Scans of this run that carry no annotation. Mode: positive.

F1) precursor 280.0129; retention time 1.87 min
270.0289|0.75
264.0361|0.11
258.0356|0.20
256.0401|0.13
252.0181|0.30
232.0561|0.11
226.0389|0.68
209.0318|0.10
208.0286|1.00
149.0236|0.10

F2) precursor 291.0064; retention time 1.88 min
286.0009|0.09
270.0288|0.08
268.9929|0.13
267.9906|0.85
225.0036|0.09
224.0007|1.00
205.9902|0.36
196.0061|0.22
134.0603|0.08
131.9745|0.15

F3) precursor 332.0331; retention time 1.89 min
292.0096|0.07
291.0065|0.31
286.0011|0.08
268.9934|0.15
267.9906|1.00
224.0007|0.59
205.9905|0.22
196.0062|0.08
195.9697|0.06
134.0603|0.08

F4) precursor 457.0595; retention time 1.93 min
391.0197|0.05
253.1859|0.06
241.0278|0.17
240.0244|1.00
197.0392|0.07
196.0350|0.44
130.9532|0.05
103.0301|0.05
100.9612|0.05
97.9421|0.04

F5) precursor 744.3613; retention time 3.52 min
451.8337|0.04
442.1973|0.04
422.7592|0.04
417.4016|0.04
317.1131|0.11
304.1743|0.06
303.1708|0.27
181.1055|0.05
180.1022|1.00
124.0761|0.08

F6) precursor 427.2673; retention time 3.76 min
427.2672|1.00
311.1859|0.07
288.1470|0.07
277.9122|0.07
150.1011|0.08
90.9767|0.12
84.0811|0.07
73.0213|0.08
57.0267|0.06

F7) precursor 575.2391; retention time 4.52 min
363.1230|0.03
290.1581|0.19
289.1548|1.00
287.0919|0.05
271.1449|0.03
270.0833|0.03
269.0818|0.10
245.0478|0.03
229.1341|0.17
165.0915|0.04

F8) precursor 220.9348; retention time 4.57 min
203.1079|0.05
178.1232|0.06
149.0598|0.05
138.8302|0.05
119.0497|0.11
111.9685|0.05
105.1439|0.04
91.8897|0.05
90.9767|1.00
58.0657|0.06

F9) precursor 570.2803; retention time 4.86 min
570.2825|0.27
505.1027|0.06
355.2629|0.16
309.2583|0.16
236.0063|0.06
193.8664|0.08
166.9168|0.07
164.9209|1.00
145.1015|0.09
91.8899|0.09

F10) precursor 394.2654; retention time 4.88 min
394.2648|1.00
340.9318|0.11
285.3344|0.10
189.8056|0.08
153.0981|0.08
150.0271|0.11
124.0887|0.09
101.0597|0.09
89.0597|0.10
85.0287|0.20

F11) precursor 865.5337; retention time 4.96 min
475.2399|0.04
474.3275|0.04
474.2442|0.07
473.3241|0.16
473.2417|0.24
438.2683|0.04
437.2646|0.13
91.8883|0.04
82.9451|0.13
80.9481|1.00

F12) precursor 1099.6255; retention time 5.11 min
1050.5284|0.07
662.0629|0.06
573.3008|0.41
572.2965|1.00
530.6216|0.07
387.4051|0.06
351.7785|0.05
127.0715|0.05
91.8905|0.19
67.9151|0.05

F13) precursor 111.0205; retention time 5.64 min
105.0034|0.08
98.0074|0.27
97.0097|0.56
96.0094|0.07
89.0021|0.42
88.0044|1.00
87.0042|0.64
83.0606|0.05
70.0655|0.14
56.9653|0.04

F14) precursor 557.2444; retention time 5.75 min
490.2597|0.13
489.2562|0.27
485.5395|0.08
475.3276|0.08
422.2728|0.18
421.2697|1.00
238.2799|0.08
216.8713|0.08
91.8884|0.09
90.9768|0.71

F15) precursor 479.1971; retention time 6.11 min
344.2254|0.16
343.2223|1.00
165.0914|0.20
136.0399|0.03
95.0856|0.02
81.0701|0.02

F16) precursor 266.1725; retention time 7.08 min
266.1730|0.57
262.8428|0.05
250.1800|0.07
183.0922|0.18
158.9643|0.22
113.8535|0.07
109.1011|0.06
98.9843|0.27
90.9767|1.00
72.9304|0.06

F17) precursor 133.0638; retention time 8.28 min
133.0638|0.07
119.9573|0.06
118.9676|0.05
117.9597|0.37
99.0061|0.10
98.0074|0.62
97.0097|0.05
90.0008|0.20
89.0021|1.00
88.0044|0.06

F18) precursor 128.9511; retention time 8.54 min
113.9640|0.58
111.9686|0.04
97.0078|0.03
96.0094|0.13
88.9527|0.03
87.0042|1.00
86.0065|0.07
84.0809|0.02
77.9990|0.07

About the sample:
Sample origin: Homo sapiens
Mass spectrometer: Q Exactive
Preparation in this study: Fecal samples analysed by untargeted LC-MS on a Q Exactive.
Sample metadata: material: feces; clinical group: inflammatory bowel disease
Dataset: IBD Stool Samples Metabolomics
